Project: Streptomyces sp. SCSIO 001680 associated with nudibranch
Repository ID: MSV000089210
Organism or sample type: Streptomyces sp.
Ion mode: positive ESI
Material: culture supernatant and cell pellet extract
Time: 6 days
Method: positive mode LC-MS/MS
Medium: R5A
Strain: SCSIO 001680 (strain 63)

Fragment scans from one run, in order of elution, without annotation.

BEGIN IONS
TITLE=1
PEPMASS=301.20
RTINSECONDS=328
84.17 38
100.12 17
102.17 58
112.11 5
138.15 5
165.16 9
184.14 5
201.17 100
202.17 9
END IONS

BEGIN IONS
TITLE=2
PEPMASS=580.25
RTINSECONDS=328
70.17 29
86.19 6
95.14 3
112.16 42
115.16 26
129.17 7
136.14 65
140.14 6
157.13 9
158.12 6
175.14 31
178.14 68
184.15 4
206.12 14
271.18 6
314.18 24
536.27 73
580.25 100
END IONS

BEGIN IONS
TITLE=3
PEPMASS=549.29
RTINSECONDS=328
70.17 11
95.14 4
112.16 13
115.16 21
121.10 11
127.10 12
129.17 3
138.12 7
175.17 17
185.14 7
188.12 16
205.14 4
243.21 21
260.13 3
295.16 15
344.19 11
363.22 14
429.27 6
506.27 7
549.28 100
END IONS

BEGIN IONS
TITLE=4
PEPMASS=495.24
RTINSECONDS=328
70.17 6
84.17 20
109.15 6
115.16 4
126.17 22
129.17 9
138.12 13
172.16 10
189.18 49
291.17 3
309.18 17
375.23 10
495.24 100
END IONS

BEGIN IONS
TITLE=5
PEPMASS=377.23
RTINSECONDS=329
70.17 13
120.15 25
126.17 5
130.15 17
144.17 21
147.17 5
172.16 17
189.18 40
211.18 4
213.20 6
219.19 9
257.23 22
263.17 10
377.23 100
END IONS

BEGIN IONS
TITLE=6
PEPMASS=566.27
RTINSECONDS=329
70.17 37
84.17 2
86.19 3
95.15 3
112.16 45
115.16 35
116.16 2
120.15 2
127.10 2
129.17 3
130.16 2
136.14 82
144.14 85
161.16 8
178.14 78
185.15 2
206.12 13
238.17 2
243.15 2
258.19 10
300.21 42
303.17 5
320.18 6
334.21 5
362.20 6
463.25 3
522.29 90
566.27 100
END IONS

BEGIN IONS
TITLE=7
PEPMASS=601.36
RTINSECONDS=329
70.17 2
84.17 31
100.12 10
102.17 29
112.11 5
120.15 2
129.17 2
138.15 5
154.14 11
165.16 14
168.15 5
183.16 18
200.13 7
201.17 82
219.17 2
283.15 12
301.16 2
401.25 16
601.36 100
END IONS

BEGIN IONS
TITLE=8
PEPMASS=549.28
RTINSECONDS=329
70.17 11
86.19 5
112.16 11
115.16 22
127.10 15
129.17 4
138.12 7
175.17 15
184.14 7
188.12 13
205.14 4
235.14 7
243.21 19
260.13 3
293.17 5
295.16 13
344.19 11
361.21 6
363.22 15
429.27 6
506.27 6
549.28 100
END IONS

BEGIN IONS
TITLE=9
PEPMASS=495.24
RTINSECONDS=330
70.17 9
84.17 20
109.15 8
112.16 8
126.17 22
129.17 10
138.12 14
159.15 9
189.18 52
229.13 4
291.17 3
309.18 15
435.22 13
495.24 100
END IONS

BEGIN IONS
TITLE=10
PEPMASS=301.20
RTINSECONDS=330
70.17 4
84.17 47
100.12 20
102.17 60
112.11 6
138.15 8
165.16 8
168.15 4
184.14 7
201.17 100
202.17 11
END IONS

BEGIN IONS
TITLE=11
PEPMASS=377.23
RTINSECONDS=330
70.17 10
86.19 11
121.10 20
128.19 3
144.17 18
172.16 15
189.18 37
219.19 6
257.23 17
263.17 7
377.23 100
END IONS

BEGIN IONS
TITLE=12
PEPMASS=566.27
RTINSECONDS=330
70.17 34
71.17 1
86.19 2
95.14 3
98.14 3
112.16 43
115.16 33
129.17 2
136.14 76
144.14 79
157.16 7
161.16 6
166.14 2
178.14 70
185.15 2
206.12 10
222.11 1
238.17 2
243.15 2
258.19 9
300.21 39
303.17 7
320.18 6
334.21 4
362.20 5
463.24 3
522.29 86
566.28 100
END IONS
